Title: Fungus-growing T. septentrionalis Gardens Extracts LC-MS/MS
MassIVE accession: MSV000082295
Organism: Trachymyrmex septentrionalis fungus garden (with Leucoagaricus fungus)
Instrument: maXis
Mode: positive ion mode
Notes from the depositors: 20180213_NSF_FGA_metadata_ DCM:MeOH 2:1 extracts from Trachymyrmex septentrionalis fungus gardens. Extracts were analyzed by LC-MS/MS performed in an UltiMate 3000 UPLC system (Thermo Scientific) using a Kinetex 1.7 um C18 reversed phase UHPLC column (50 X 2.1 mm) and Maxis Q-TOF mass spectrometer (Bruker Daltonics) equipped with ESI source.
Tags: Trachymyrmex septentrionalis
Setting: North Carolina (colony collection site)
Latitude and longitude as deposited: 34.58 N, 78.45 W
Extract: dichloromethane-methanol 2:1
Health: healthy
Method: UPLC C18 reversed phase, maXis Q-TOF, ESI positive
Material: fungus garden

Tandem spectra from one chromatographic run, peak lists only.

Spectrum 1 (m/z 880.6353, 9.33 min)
m/z 187.1075   25 | 231.1716   37 | 238.1824   64 | 256.1318   29 | 256.1941   28 | 298.2715   30 | 307.2028   54 | 376.2220   37 | 377.2779   23 | 394.2345   100 | 395.2427   23 | 395.2961   26 | 476.3462   28 | 625.4529   37.

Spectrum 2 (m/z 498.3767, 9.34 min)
m/z 122.1285   4 | 128.0636   9 | 129.0707   58 | 130.0757   7 | 137.0434   78 | 138.0465   15 | 207.0874   6 | 207.1193   100 | 208.1214   27 | 241.1049   19 | 243.1008   4 | 495.4729   5 | 496.4764   7.

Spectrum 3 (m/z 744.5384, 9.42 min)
m/z 195.0046   3 | 262.1460   4 | 290.1389   4 | 305.1776   4 | 308.1507   14 | 309.1534   3 | 520.2982   3 | 572.3911   11 | 632.4148   8 | 684.5161   19 | 685.5188   7 | 686.5310   3 | 742.5261   11 | 744.5358   100.

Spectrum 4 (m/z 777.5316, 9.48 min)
m/z 151.1608   3 | 157.1204   5 | 173.1428   3 | 175.1507   3 | 205.0654   2 | 206.1368   3 | 301.7182   2 | 327.2341   3 | 348.3123   3 | 367.2822   3 | 438.2924   3 | 443.2685   2 | 637.4835   3 | 777.5319   100.

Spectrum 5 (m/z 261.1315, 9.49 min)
m/z 131.0829   14 | 137.1169   18 | 146.0983   13 | 164.1178   14 | 201.1042   10 | 208.9852   17 | 259.1049   6 | 261.1324   100.

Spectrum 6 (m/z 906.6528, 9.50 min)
m/z 187.1090   31 | 231.1688   31 | 256.1295   28 | 264.1983   100 | 265.1989   28 | 282.2087   41 | 298.2739   37 | 333.2194   54 | 395.2930   43 | 402.2382   40 | 420.2490   56 | 494.3587   33 | 625.4512   36 | 643.4615   33.

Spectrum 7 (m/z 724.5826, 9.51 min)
m/z 113.0667   41 | 114.0586   40 | 135.1188   42 | 137.0706   34 | 159.0769   98 | 235.2077   40 | 279.2670   34 | 290.1426   29 | 308.1502   100 | 340.2112   30 | 393.2765   61 | 411.2830   55 | 429.3020   47 | 722.5411   33.

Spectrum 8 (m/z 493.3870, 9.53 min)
m/z 140.0043   4 | 223.1367   6 | 226.2170   8 | 269.1349   20 | 270.1408   6 | 381.2602   100 | 382.2659   23 | 490.4382   4 | 491.4716   5 | 493.3878   81.

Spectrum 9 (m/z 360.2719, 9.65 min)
m/z 149.0277   3 | 149.1123   2 | 158.9671   2 | 162.0390   3 | 163.0485   3 | 185.1351   1 | 273.0653   1 | 280.2607   3 | 345.1665   2 | 358.2724   2 | 360.2730   100.

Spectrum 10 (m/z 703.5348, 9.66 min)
m/z 115.0853   10 | 137.0706   6 | 177.0874   100 | 178.0943   6 | 191.1447   6 | 193.1180   20 | 265.1348   8 | 265.1777   45 | 337.2334   41 | 405.2640   6 | 425.3144   7 | 426.3225   8 | 497.3777   10 | 701.5391   23.

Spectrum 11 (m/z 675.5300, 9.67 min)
m/z 137.0680   7 | 177.0890   100 | 178.0945   19 | 193.1193   28 | 265.1778   22 | 337.2354   43 | 338.2380   7 | 353.2661   6 | 383.2844   5 | 409.2882   6 | 425.3202   6 | 497.3791   9 | 498.3822   6 | 675.5295   23.

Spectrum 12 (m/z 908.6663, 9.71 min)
m/z 132.1042   38 | 231.1748   71 | 238.2144   64 | 256.1297   79 | 266.2111   100 | 284.2264   84 | 335.2297   27 | 353.2473   41 | 397.3152   29 | 404.2585   63 | 422.2658   49 | 440.2749   46 | 521.3283   31 | 538.4406   27.
